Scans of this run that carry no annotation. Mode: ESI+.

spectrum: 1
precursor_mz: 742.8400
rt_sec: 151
mz: [678.0060,624.8577,424.8921,408.9202,356.9050,340.9306,304.8916,290.9156,289.9194,288.9181,273.9464,272.9432,242.9257,236.9054,226.9521,174.9381,122.9248,106.9510]
rel: [0.036,0.036,0.199,0.048,0.140,0.121,0.064,0.192,0.130,1.000,0.038,0.408,0.387,0.037,0.263,0.050,0.045,0.078]

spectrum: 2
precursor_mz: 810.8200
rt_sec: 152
mz: [660.6263,619.3823,547.1857,505.4044,446.8883,424.8934,408.9175,357.9086,356.9049,290.9171,289.9186,288.9182,272.9441,258.8977,242.9250,242.9036,226.9514,122.9241]
rel: [0.085,0.072,0.087,0.082,0.067,0.315,0.225,0.060,0.259,0.096,0.091,1.000,0.228,0.093,0.602,0.065,0.305,0.076]

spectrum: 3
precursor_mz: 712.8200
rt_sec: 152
mz: [442.8657,440.8656,424.8930,378.8988,372.8808,356.9078,306.8908,305.8918,304.8921,289.9169,288.9186,258.8988,242.9254,236.9045,226.9511,190.9120,174.9380,122.9245]
rel: [0.082,0.242,0.225,0.065,0.176,0.091,0.306,0.100,1.000,0.054,0.424,0.562,0.758,0.098,0.200,0.072,0.065,0.355]

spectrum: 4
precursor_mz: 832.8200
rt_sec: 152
mz: [492.8801,462.8622,446.8840,430.9158,426.8913,425.8931,424.8933,408.9194,394.8743,378.8996,362.9285,356.9056,288.9175,274.8752,258.8989,242.9250,226.9509,122.9247]
rel: [0.103,0.087,0.118,0.090,0.138,0.224,1.000,0.229,0.121,0.295,0.094,0.143,0.535,0.119,0.254,0.959,0.438,0.096]

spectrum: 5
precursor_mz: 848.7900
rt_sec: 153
mz: [508.8517,462.8606,442.8676,440.8669,425.8972,424.8927,394.8737,378.8996,356.9053,306.8897,305.8922,304.8913,288.9178,274.8732,258.8992,242.9257,226.9520,122.9243]
rel: [0.144,0.171,0.116,1.000,0.110,0.751,0.333,0.362,0.210,0.118,0.143,0.794,0.432,0.144,0.780,0.932,0.166,0.230]

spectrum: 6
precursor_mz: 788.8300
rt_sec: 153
mz: [514.8719,448.8884,447.8944,446.8871,430.9138,380.9015,379.9026,378.8996,362.9248,348.3834,310.9126,310.8545,244.9240,243.9261,242.9252,226.9513,212.7508,158.9643]
rel: [0.070,0.183,0.077,0.477,0.262,0.201,0.077,0.663,0.342,0.043,0.287,0.042,0.193,0.041,1.000,0.394,0.038,0.038]

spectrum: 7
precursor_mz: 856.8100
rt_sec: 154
mz: [728.6432,514.8726,498.9010,497.9688,462.8574,448.8910,447.8935,446.8866,430.9131,417.1331,380.8972,379.9047,378.8991,362.9258,310.9132,244.9230,242.9257,226.9515]
rel: [0.071,0.140,0.099,0.074,0.078,0.107,0.131,0.880,0.436,0.073,0.215,0.090,1.000,0.276,0.120,0.104,0.620,0.298]

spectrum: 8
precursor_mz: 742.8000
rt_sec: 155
mz: [666.8203,566.8923,514.8743,462.8634,446.8902,430.9122,394.8727,378.9001,362.9255,326.8842,274.8727,260.8988,258.8993,242.9247,226.9513,190.9117,122.9248,106.9513]
rel: [0.092,0.119,0.106,0.458,0.521,0.262,0.325,0.466,0.114,0.097,0.216,0.093,0.819,0.754,0.269,0.229,1.000,0.103]

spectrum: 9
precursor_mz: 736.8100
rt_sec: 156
mz: [462.8591,446.8854,396.8711,394.8735,380.8984,378.8999,362.9252,328.8856,326.8869,310.9128,260.8979,258.8991,244.9235,243.9290,242.9253,226.9515,174.9379,122.9247]
rel: [0.200,0.259,0.198,0.414,0.107,0.547,0.093,0.109,0.264,0.161,0.294,0.821,0.151,0.091,1.000,0.126,0.094,0.323]

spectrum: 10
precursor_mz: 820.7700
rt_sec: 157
mz: [582.8620,478.8394,464.8604,462.8583,446.8871,412.8466,410.8494,396.8734,394.8741,378.9005,326.8863,276.8722,274.8737,260.8976,258.8993,242.9249,190.9118,122.9248]
rel: [0.114,0.117,0.179,0.416,0.354,0.130,0.173,0.311,0.730,0.373,0.194,0.115,0.253,0.264,1.000,0.539,0.145,0.282]

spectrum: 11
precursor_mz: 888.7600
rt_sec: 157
mz: [530.8484,514.8781,480.8373,478.8369,464.8625,463.8665,462.8627,446.8859,412.8471,410.8472,396.8726,394.8736,378.8996,326.8867,260.8975,258.8992,242.9258,122.9247]
rel: [0.144,0.130,0.306,0.306,0.339,0.128,0.989,0.506,0.135,0.149,0.487,1.000,0.646,0.258,0.260,0.985,0.761,0.353]

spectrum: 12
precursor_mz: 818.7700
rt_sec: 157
mz: [598.8349,530.8481,478.8338,464.8607,462.8609,446.8857,410.8481,396.8708,394.8737,378.9000,342.8590,326.8867,274.8727,260.8973,258.8990,242.9252,190.9118,122.9246]
rel: [0.073,0.082,0.181,0.081,0.531,0.250,0.232,0.123,0.780,0.378,0.079,0.262,0.292,0.104,1.000,0.446,0.118,0.280]

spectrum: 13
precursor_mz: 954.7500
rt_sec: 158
mz: [598.8363,582.8623,546.8219,530.8516,514.8745,478.8352,464.8628,463.8651,462.8605,446.8878,410.8468,396.8713,394.8742,378.9007,326.8866,274.8730,258.8988,242.9254]
rel: [0.180,0.056,0.066,0.269,0.131,0.240,0.120,0.052,1.000,0.499,0.202,0.122,0.697,0.393,0.137,0.183,0.660,0.375]

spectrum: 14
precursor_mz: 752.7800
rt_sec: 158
mz: [462.8584,446.8881,410.8462,396.8733,394.8743,378.9007,342.8611,328.8859,326.8867,310.9135,276.8714,274.8724,260.8972,258.8993,242.9252,190.9124,124.9228,122.9245]
rel: [0.196,0.113,0.060,0.176,0.428,0.264,0.054,0.055,0.260,0.053,0.159,0.243,0.307,1.000,0.590,0.124,0.055,0.360]

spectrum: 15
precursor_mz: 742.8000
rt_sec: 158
mz: [619.9232,530.8472,514.8771,478.8351,469.8979,462.8599,446.8859,394.8740,378.9004,342.8605,274.8734,258.8990,242.9252,226.9512,206.8850,190.9125,124.9226,122.9244]
rel: [0.070,0.103,0.108,0.115,0.067,0.344,0.323,0.361,0.347,0.081,0.325,1.000,0.620,0.078,0.071,0.272,0.222,0.867]

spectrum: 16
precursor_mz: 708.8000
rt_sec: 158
mz: [582.8657,530.8481,514.8737,462.8596,446.8877,430.9106,394.8726,378.8979,362.9250,326.8855,274.8729,260.8991,258.9000,242.9250,190.9120,170.0577,124.9230,122.9246]
rel: [0.068,0.109,0.095,0.301,0.291,0.078,0.274,0.424,0.089,0.087,0.318,0.125,0.689,0.564,0.201,0.104,0.090,1.000]

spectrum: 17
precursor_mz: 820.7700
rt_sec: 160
mz: [689.3432,417.9774,404.7336,353.1672,301.1526,286.1817,285.1782,258.8982,171.0614,170.0576,154.0838,113.8776]
rel: [0.071,0.076,0.073,0.084,0.078,0.126,1.000,0.058,0.059,0.856,0.857,0.038]

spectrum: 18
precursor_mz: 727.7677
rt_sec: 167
mz: [669.2258,643.6740,502.1828,365.1455,355.2043,336.1313,335.1318,323.9926,321.1151,307.0992,290.1694,285.1478,235.1661,198.0891,193.1118,168.0686,154.0533,118.0859]
rel: [0.152,0.042,0.214,0.044,0.034,0.083,1.000,0.036,0.315,0.083,0.045,0.357,0.333,0.061,0.036,0.847,0.039,0.235]

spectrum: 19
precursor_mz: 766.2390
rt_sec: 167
mz: [502.1643,346.0668,337.1278,336.1357,335.1305,335.1006,321.1200,321.0847,315.1654,307.0980,306.2008,290.1694,168.0688,168.0442,118.0862]
rel: [0.100,0.060,0.117,0.180,1.000,0.440,0.444,0.225,0.076,0.276,0.057,0.097,0.650,0.046,0.087]

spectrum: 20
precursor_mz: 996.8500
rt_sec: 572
mz: [967.3498,886.8192,886.3231,885.8233,885.3235,884.8282,876.8292,855.7845,476.8871,418.9711,350.1582,328.1826,278.1704,184.0914,183.1819,177.0290,172.2148,152.0771]
rel: [0.070,0.399,1.000,0.951,0.710,0.590,0.059,0.055,0.038,0.034,0.042,0.088,0.031,0.034,0.024,0.030,0.026,0.025]

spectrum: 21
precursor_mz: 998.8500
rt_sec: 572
mz: [966.8378,887.3256,886.8246,886.3252,885.8243,885.3228,884.8238,560.2992,328.1834,172.9995]
rel: [0.068,0.239,0.761,1.000,0.834,0.490,0.156,0.041,0.185,0.025]

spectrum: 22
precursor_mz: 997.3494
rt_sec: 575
mz: [887.3284,886.8255,886.3220,885.8229,885.3247,838.9240,742.1262,682.7802,639.5617,593.5447,554.1404,527.4990,455.8350,441.9385,328.1826,267.0664]
rel: [0.287,0.480,1.000,0.987,0.365,0.068,0.063,0.071,0.066,0.058,0.067,0.059,0.057,0.052,0.087,0.045]

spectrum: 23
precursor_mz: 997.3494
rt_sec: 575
mz: [966.8455,895.3230,894.8185,894.3137,893.8216,893.3305,887.3234,886.8268,886.3203,885.8239,885.3266,884.8281,876.8105,619.9976,448.0804,328.1836,205.0641,191.0020]
rel: [0.075,0.061,0.092,0.079,0.232,0.089,0.079,0.376,0.619,1.000,0.714,0.673,0.073,0.051,0.047,0.065,0.040,0.034]

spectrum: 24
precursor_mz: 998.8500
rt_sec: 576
mz: [894.3250,886.8200,886.3239,885.8271,885.3198,884.8201,689.1904]
rel: [0.154,0.153,1.000,0.955,0.271,0.131,0.088]

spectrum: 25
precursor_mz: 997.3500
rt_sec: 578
mz: [886.8264,886.3216,885.8256,885.3203,884.8286,789.6976,705.2581,687.2890,435.4102,328.1803,278.1803]
rel: [0.383,0.767,1.000,0.389,0.597,0.095,0.100,0.078,0.085,0.076,0.069]

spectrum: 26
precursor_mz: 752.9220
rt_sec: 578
mz: [654.3640,653.3608,638.3535,636.3453,635.3508,507.9615,453.2469,343.1970,340.1587,226.1192,217.2590,215.1388]
rel: [0.207,1.000,0.366,0.295,0.259,0.185,0.319,0.617,0.197,0.301,0.175,0.904]

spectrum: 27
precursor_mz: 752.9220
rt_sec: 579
mz: [654.3592,653.3578,638.3455,636.3387,635.3487,522.2675,471.2975,453.2435,343.1977,340.1597,222.9271,215.1386,185.0898,160.8680]
rel: [0.163,0.443,0.143,0.364,0.554,0.135,0.088,0.319,0.169,0.175,0.099,1.000,0.078,0.072]

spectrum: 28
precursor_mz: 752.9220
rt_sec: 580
mz: [654.3622,653.3609,639.3495,638.3499,637.3441,636.3445,635.3483,620.3351,618.3271,523.2556,522.2664,453.2457,341.1645,340.1624,316.1872,226.1183,216.1416,215.1388]
rel: [0.214,0.675,0.105,0.431,0.077,0.392,0.454,0.075,0.076,0.073,0.216,0.517,0.061,0.312,0.087,0.095,0.080,1.000]

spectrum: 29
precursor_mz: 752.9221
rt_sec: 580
mz: [742.3967,654.3600,653.3599,639.3506,638.3448,636.3406,635.3508,620.3391,619.3226,522.2666,454.2453,453.2452,425.2515,357.1869,340.1608,316.1859,226.1177,215.1389]
rel: [0.061,0.219,0.411,0.084,0.267,0.268,0.447,0.078,0.063,0.210,0.092,0.435,0.070,0.067,0.309,0.064,0.112,1.000]

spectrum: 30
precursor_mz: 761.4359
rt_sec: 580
mz: [663.8562,653.3642,638.3521,636.3437,635.3514,522.2637,454.2509,453.2451,408.0803,316.1827,215.1389,153.9483,143.1295]
rel: [0.152,1.000,0.204,0.271,0.209,0.176,0.141,0.587,0.130,0.117,0.862,0.111,0.115]

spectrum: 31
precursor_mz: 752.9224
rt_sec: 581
mz: [654.3669,653.3609,639.3542,638.3483,637.3391,636.3448,635.3508,620.3353,618.3221,522.2653,453.2438,425.2491,343.1982,340.1630,316.1855,226.1179,216.1420,215.1387]
rel: [0.274,0.596,0.106,0.378,0.182,0.436,0.580,0.119,0.164,0.169,0.464,0.109,0.143,0.315,0.160,0.184,0.154,1.000]

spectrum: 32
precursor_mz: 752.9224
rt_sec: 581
mz: [654.3617,653.3604,638.3503,637.3444,636.3425,635.3514,620.3335,618.3207,540.2765,537.3030,522.2658,454.2475,453.2462,425.2509,340.1605,316.1869,226.1184,215.1389]
rel: [0.171,0.586,0.309,0.139,0.318,0.421,0.057,0.099,0.059,0.061,0.249,0.102,0.437,0.115,0.249,0.168,0.168,1.000]

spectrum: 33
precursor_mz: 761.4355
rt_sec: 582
mz: [690.6182,664.3540,663.8537,655.3696,654.3638,653.3606,638.3498,636.3394,635.3542,634.4795,519.5056,453.2458,386.4721,351.1679,345.3738,246.8195,215.1391,188.0799]
rel: [0.127,0.136,1.000,0.112,0.114,0.813,0.126,0.383,0.395,0.123,0.109,0.375,0.110,0.104,0.107,0.108,0.985,0.107]

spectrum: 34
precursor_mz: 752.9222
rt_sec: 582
mz: [654.3619,653.3599,639.3536,638.3504,637.3425,636.3413,635.3511,620.3381,618.3222,540.2791,522.2660,454.2501,453.2455,340.1603,316.1862,226.1186,216.1425,215.1389]
rel: [0.291,0.648,0.149,0.303,0.079,0.380,0.458,0.063,0.156,0.120,0.249,0.066,0.406,0.321,0.130,0.148,0.161,1.000]

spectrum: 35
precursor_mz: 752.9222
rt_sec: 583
mz: [654.3643,653.3605,639.3553,638.3532,637.3436,636.3465,635.3517,618.3227,540.2802,522.2667,454.2466,453.2456,425.2509,340.1598,316.1867,226.1180,216.1418,215.1389]
rel: [0.268,0.581,0.119,0.358,0.159,0.389,0.414,0.150,0.072,0.219,0.077,0.417,0.142,0.233,0.168,0.193,0.130,1.000]

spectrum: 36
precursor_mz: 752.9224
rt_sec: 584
mz: [751.3596,654.3679,653.3615,639.3553,638.3475,637.3434,636.3389,635.3497,625.3658,522.2649,489.2364,453.2464,340.1621,316.1861,263.1379,226.1180,216.1422,215.1387]
rel: [0.454,0.218,0.696,0.134,0.363,0.136,0.427,0.537,0.142,0.210,0.209,0.442,0.244,0.163,0.073,0.133,0.130,1.000]

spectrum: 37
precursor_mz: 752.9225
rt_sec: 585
mz: [654.3638,653.3619,639.3427,638.3522,637.3463,636.3357,635.3495,620.3340,618.3246,522.2640,490.2382,454.2467,453.2453,425.2492,340.1614,316.1856,226.1180,215.1388]
rel: [0.248,0.715,0.149,0.294,0.199,0.392,0.521,0.162,0.091,0.187,0.142,0.096,0.426,0.084,0.254,0.085,0.240,1.000]

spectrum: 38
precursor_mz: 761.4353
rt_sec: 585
mz: [663.8530,654.3638,653.3660,638.3483,637.3381,636.3438,635.3450,618.3218,453.2462,316.1878,244.8908,226.1187,215.1389]
rel: [0.580,0.421,0.717,0.161,0.116,0.217,0.429,0.167,0.169,0.109,0.094,0.128,1.000]

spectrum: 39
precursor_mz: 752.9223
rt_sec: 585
mz: [654.3646,653.3584,639.3539,638.3467,637.3349,636.3376,635.3481,625.3613,537.2996,522.2664,490.2355,454.2484,453.2444,425.2500,408.2264,340.1606,226.1174,215.1385]
rel: [0.222,0.529,0.071,0.263,0.088,0.291,0.327,0.074,0.083,0.109,0.107,0.075,0.378,0.077,0.072,0.305,0.220,1.000]

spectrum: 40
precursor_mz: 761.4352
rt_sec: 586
mz: [654.3615,653.3581,638.3518,636.3444,635.3491,556.6230,497.6792,474.3189,453.2443,340.1595,322.1889,316.1866,215.1384,129.8335]
rel: [0.122,0.800,0.154,0.354,0.493,0.106,0.111,0.099,0.216,0.190,0.105,0.112,1.000,0.087]

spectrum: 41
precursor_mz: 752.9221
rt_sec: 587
mz: [751.3651,654.3612,653.3603,638.3472,636.3439,635.3514,491.2376,490.2354,489.2334,461.2396,453.2446,425.2494,340.1600,326.1703,263.1390,226.1179,215.1388,166.0862]
rel: [1.000,0.248,0.636,0.290,0.491,0.388,0.089,0.513,0.748,0.115,0.339,0.105,0.236,0.108,0.307,0.118,0.763,0.123]

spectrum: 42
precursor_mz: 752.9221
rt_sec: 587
mz: [654.3627,653.3646,638.3475,636.3428,635.3494,620.3315,522.2646,517.6616,491.2371,490.2360,454.2501,453.2458,340.1620,316.1830,264.1427,226.1180,215.1386,169.1327]
rel: [0.118,0.584,0.390,0.368,0.422,0.103,0.099,0.106,0.155,0.526,0.136,0.396,0.431,0.128,0.103,0.333,1.000,0.112]

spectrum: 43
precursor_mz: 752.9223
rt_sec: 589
mz: [751.3643,653.3596,635.3528,490.2365,489.2335,461.2381,453.2445,392.1823,374.1716,360.1907,326.1703,264.1409,263.1383,261.1241,233.1278,215.1383,197.1291,166.0862]
rel: [1.000,0.042,0.025,0.340,0.644,0.089,0.038,0.083,0.026,0.027,0.111,0.026,0.177,0.074,0.027,0.141,0.027,0.116]

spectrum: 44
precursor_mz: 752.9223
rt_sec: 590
mz: [751.3658,657.6470,653.3599,527.4111,491.2385,490.2338,489.2332,461.2388,360.1920,356.2665,326.1712,264.1427,263.1372,261.1232,233.1290,215.1388,169.1330,166.0860]
rel: [1.000,0.046,0.104,0.052,0.079,0.467,0.744,0.066,0.082,0.051,0.077,0.062,0.323,0.064,0.053,0.237,0.061,0.088]

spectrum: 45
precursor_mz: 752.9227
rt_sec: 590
mz: [490.2369,489.2342,486.2516,326.1725,263.1383,229.9619,215.1393,206.9057,108.9766]
rel: [1.000,0.575,0.127,0.125,0.180,0.139,0.479,0.112,0.101]

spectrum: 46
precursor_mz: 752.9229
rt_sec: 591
mz: [751.3648,620.2366,490.2382,489.2344,392.1794,374.1694,340.3890,326.1705,272.2694,269.0318,263.1395,261.1236,233.1292,197.1277,170.8322,166.0867]
rel: [1.000,0.026,0.226,0.606,0.038,0.034,0.021,0.080,0.027,0.027,0.241,0.045,0.032,0.034,0.021,0.052]

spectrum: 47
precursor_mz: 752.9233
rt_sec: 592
mz: [751.3666,513.3411,490.2359,489.2348,486.2531,326.1707,318.8912,263.1385,166.0850,105.0148]
rel: [1.000,0.075,0.407,0.735,0.105,0.107,0.066,0.413,0.091,0.072]

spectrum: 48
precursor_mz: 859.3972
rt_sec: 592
mz: [859.3964,851.8906,851.3834,850.8948,850.3914,843.3857,512.7358,320.7100,300.2708,253.2752,169.1179]
rel: [1.000,0.236,0.736,0.352,0.626,0.255,0.164,0.148,0.149,0.128,0.110]

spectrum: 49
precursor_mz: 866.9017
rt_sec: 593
mz: [866.9096,858.8894,858.3961,857.9022,857.4042,850.4001,849.4070,848.4399,847.4507,842.3831,834.4321,833.4235,802.4011,801.4027,569.4431,557.6964,338.2099,313.0435]
rel: [0.671,0.578,0.575,0.935,0.623,0.473,0.171,0.218,0.438,0.139,0.704,1.000,0.211,0.663,0.121,0.118,0.110,0.119]

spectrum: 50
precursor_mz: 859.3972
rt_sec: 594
mz: [859.3936,851.8945,851.3974,850.8936,850.3917,848.9026,841.3876,341.2176,193.2219]
rel: [1.000,0.162,0.435,0.667,0.612,0.169,0.160,0.104,0.078]

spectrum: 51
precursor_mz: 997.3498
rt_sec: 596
mz: [895.8309,895.3300,894.8347,894.3339,893.8182,886.8283,886.3245,885.8260,885.3273,884.8284,556.1266,472.4084,413.8130,329.1865,328.1835,307.2582,184.0903]
rel: [0.415,0.610,0.651,0.138,0.424,0.268,1.000,0.726,0.646,0.349,0.071,0.062,0.061,0.059,0.123,0.059,0.047]

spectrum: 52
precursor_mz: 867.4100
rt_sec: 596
mz: [867.4075,865.9089,865.4482,858.8969,858.3986,857.9052,857.4019,849.4082,848.4083,847.4719,835.3776,803.4008,802.3999,801.3990,787.4426,544.3479,342.7251,296.0617]
rel: [1.000,0.080,0.838,0.229,0.367,0.502,0.381,0.329,0.119,0.077,0.078,0.078,0.239,0.125,0.082,0.063,0.055,0.054]

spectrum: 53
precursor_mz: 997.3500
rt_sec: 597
mz: [895.8242,895.3273,894.8290,894.3268,893.8270,887.3414,886.8295,886.3234,885.8231,885.3284,884.8253,876.8125,751.0469,498.9047,408.3064,329.1899,328.1832,328.1485]
rel: [0.312,0.562,0.737,0.467,0.515,0.065,0.470,0.801,1.000,0.528,0.550,0.048,0.044,0.034,0.033,0.045,0.390,0.042]

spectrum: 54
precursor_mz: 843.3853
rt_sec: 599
mz: [843.3758,836.8690,836.3730,835.8815,835.3788,834.8793,834.3812,560.4011,455.6599,452.2408,409.9136]
rel: [1.000,0.128,0.356,0.134,0.190,0.580,0.198,0.099,0.098,0.101,0.101]

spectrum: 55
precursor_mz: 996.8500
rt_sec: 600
mz: [895.8302,895.3265,894.8281,894.3293,893.8312,886.8250,886.3266,885.8218,885.3246,884.8240,877.8093,876.3133,856.7850,647.5906,605.2066,329.1866,328.1834,184.0909]
rel: [0.208,0.545,0.689,0.453,0.555,0.287,0.895,1.000,0.676,0.621,0.055,0.059,0.043,0.036,0.040,0.068,0.339,0.048]

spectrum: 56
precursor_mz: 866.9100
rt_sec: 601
mz: [866.9026,858.9034,858.3894,857.8983,857.4023,851.3810,850.8948,850.4033,849.4040,848.8997,848.4192,847.4299,842.3779,841.3863,835.3809,833.4427,802.3997,801.3987]
rel: [1.000,0.157,0.201,0.688,0.594,0.161,0.116,0.113,0.392,0.168,0.119,0.588,0.104,0.115,0.113,0.117,0.543,0.827]

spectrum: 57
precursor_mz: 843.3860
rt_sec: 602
mz: [843.3798,836.3738,835.8780,835.3851,834.8842,834.3787,627.3106,608.1022,480.3030,350.2269,324.7014,290.8084,141.0283]
rel: [1.000,0.156,0.470,0.462,0.569,0.507,0.080,0.087,0.079,0.087,0.079,0.074,0.049]

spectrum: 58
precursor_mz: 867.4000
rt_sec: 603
mz: [867.4114,865.8943,865.4530,858.3942,857.9050,857.4034,850.8952,850.3889,849.9005,849.4064,848.8968,848.4240,847.4426,802.4092,801.3960,769.7325,418.9234,333.7271]
rel: [1.000,0.073,0.834,0.343,0.488,0.331,0.135,0.082,0.075,0.122,0.133,0.256,0.137,0.504,0.378,0.062,0.067,0.057]

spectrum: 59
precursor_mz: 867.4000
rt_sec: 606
mz: [867.4042,865.4196,858.8925,858.4088,857.8993,857.3946,850.3969,848.4261,847.4454,825.2842,803.4014,802.4037,801.3971,521.2624,437.9828,413.0639,369.1210,228.9146]
rel: [1.000,0.878,0.091,0.248,0.480,0.349,0.118,0.101,0.129,0.078,0.217,0.467,0.582,0.064,0.062,0.058,0.077,0.052]

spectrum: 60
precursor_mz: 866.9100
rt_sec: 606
mz: [866.9047,864.4753,859.3991,858.8940,858.3969,857.9033,857.3985,856.3735,850.8918,850.3916,849.4078,848.8936,848.4085,847.4456,833.4521,803.4028,802.4014,801.3979]
rel: [0.679,0.091,0.109,0.269,0.407,0.696,0.621,0.078,0.112,0.129,0.334,0.252,0.253,0.307,0.257,0.119,0.629,1.000]

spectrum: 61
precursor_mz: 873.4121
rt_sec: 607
mz: [873.4106,865.9126,865.4107,864.9110,864.4055,858.4130,857.8929,857.4028,836.9292,687.9356,652.2761,495.0309,372.9925,285.9102,253.2684]
rel: [1.000,0.123,0.365,0.456,0.383,0.143,0.115,0.113,0.097,0.080,0.077,0.073,0.073,0.058,0.074]

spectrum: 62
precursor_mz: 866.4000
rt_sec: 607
mz: [866.4058,864.4752,858.8938,858.3996,857.8997,857.4020,850.8928,849.4150,848.8920,848.4097,847.4411,843.8928,841.8817,833.4577,832.4490,802.4092,801.4031,287.3363]
rel: [0.583,1.000,0.029,0.245,0.221,0.225,0.032,0.048,0.083,0.099,0.126,0.029,0.036,0.050,0.149,0.152,0.259,0.022]

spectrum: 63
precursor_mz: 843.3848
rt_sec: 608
mz: [843.3731,841.3902,835.8773,835.3787,834.8794,834.3807,827.8718,795.4325,401.3291,355.9851,232.1842,222.8079,174.9536]
rel: [1.000,0.104,0.324,0.417,0.520,0.874,0.145,0.097,0.074,0.089,0.066,0.066,0.066]

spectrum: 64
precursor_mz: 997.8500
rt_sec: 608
mz: [894.8126,894.3384,893.8260,886.8307,886.3242,885.8224,885.3307,884.8194,328.1840,242.3041,193.1295,173.0300]
rel: [0.102,0.105,0.265,0.501,0.779,1.000,0.576,0.451,0.218,0.047,0.045,0.045]

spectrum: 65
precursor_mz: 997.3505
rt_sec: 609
mz: [894.8210,894.3228,893.8232,887.3286,886.8244,886.3220,885.8265,885.3228,884.8241,877.3105,631.3078,508.8253,476.2036,445.1260,328.1844,253.9836,251.3110,181.1510]
rel: [0.072,0.130,0.324,0.074,0.336,0.693,1.000,0.948,0.511,0.081,0.065,0.074,0.064,0.062,0.120,0.048,0.050,0.043]

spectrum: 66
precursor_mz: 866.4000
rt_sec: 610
mz: [864.4763,858.8981,858.3973,857.8940,857.3995,850.4048,849.3976,848.8978,848.4381,847.4423,833.4442,832.4498,802.4072,801.4002,790.4550,737.3641,455.9898]
rel: [1.000,0.038,0.156,0.209,0.253,0.042,0.045,0.042,0.100,0.160,0.049,0.134,0.045,0.137,0.027,0.031,0.022]

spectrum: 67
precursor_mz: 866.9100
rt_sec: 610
mz: [866.9022,864.4721,858.8973,858.4130,857.8993,857.3952,850.9088,850.3938,849.4066,848.8905,848.4154,847.4489,841.8986,834.4507,833.4474,801.3995,169.2116]
rel: [0.713,0.179,0.349,0.613,1.000,0.654,0.107,0.309,0.203,0.155,0.380,0.138,0.142,0.116,0.202,0.399,0.060]

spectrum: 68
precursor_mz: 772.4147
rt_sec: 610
mz: [689.3448,244.1289,230.1152,223.9505,148.9913,147.0760]
rel: [0.108,1.000,0.082,0.080,0.070,0.076]

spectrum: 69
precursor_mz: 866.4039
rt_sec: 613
mz: [864.4763,858.9047,858.4008,857.8970,857.3967,850.3883,849.4058,848.4290,847.4448,833.4429,832.4493]
rel: [1.000,0.037,0.060,0.126,0.132,0.046,0.043,0.048,0.046,0.083,0.148]

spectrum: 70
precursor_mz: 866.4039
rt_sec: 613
mz: [864.4714,858.9061,858.4085,857.9001,857.4008,849.4062,848.9002,848.4380,847.4456,833.4511,735.3970,435.3000,202.1121,171.9501,160.1049]
rel: [0.561,0.320,0.498,0.551,1.000,0.348,0.297,0.117,0.377,0.651,0.131,0.077,0.071,0.070,0.056]

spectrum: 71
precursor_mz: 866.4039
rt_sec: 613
mz: [858.9062,858.4067,857.8984,857.4040,849.4012,848.9019,848.3980,847.4398,842.3909,833.4441,397.1628,294.8190,276.9697,166.0614]
rel: [0.430,0.491,0.670,1.000,0.500,0.167,0.241,0.129,0.141,0.428,0.096,0.096,0.083,0.083]

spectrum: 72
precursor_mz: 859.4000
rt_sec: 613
mz: [859.4048,857.4095,851.9086,851.3923,850.8893,850.3984,849.8882,849.3947,848.8960,848.3964,842.8829,842.3713,841.8883,841.3806,834.8763,834.3813,752.3633,354.0133]
rel: [1.000,0.403,0.140,0.198,0.696,0.967,0.360,0.450,0.355,0.311,0.141,0.184,0.490,0.446,0.129,0.123,0.136,0.106]

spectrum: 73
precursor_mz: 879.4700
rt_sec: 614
mz: [879.4730,877.4767,871.9083,871.4089,864.4070,556.4877,356.0015]
rel: [1.000,0.841,0.102,0.167,0.085,0.047,0.047]

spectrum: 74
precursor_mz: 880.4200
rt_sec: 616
mz: [880.4261,878.4767,871.4042,864.9111,864.4043,571.9355,461.3192,405.8695,286.8332,248.9308,186.1231]
rel: [1.000,0.695,0.176,0.370,0.125,0.097,0.092,0.088,0.089,0.075,0.060]

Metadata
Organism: Theonella swinhoei
Mass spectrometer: Q Exactive
Study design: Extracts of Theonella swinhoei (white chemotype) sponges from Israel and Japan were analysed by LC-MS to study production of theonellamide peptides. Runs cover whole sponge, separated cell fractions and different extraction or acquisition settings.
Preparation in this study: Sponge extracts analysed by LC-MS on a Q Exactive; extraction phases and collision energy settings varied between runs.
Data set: Theonella swinhoei (white chemotype)
Repository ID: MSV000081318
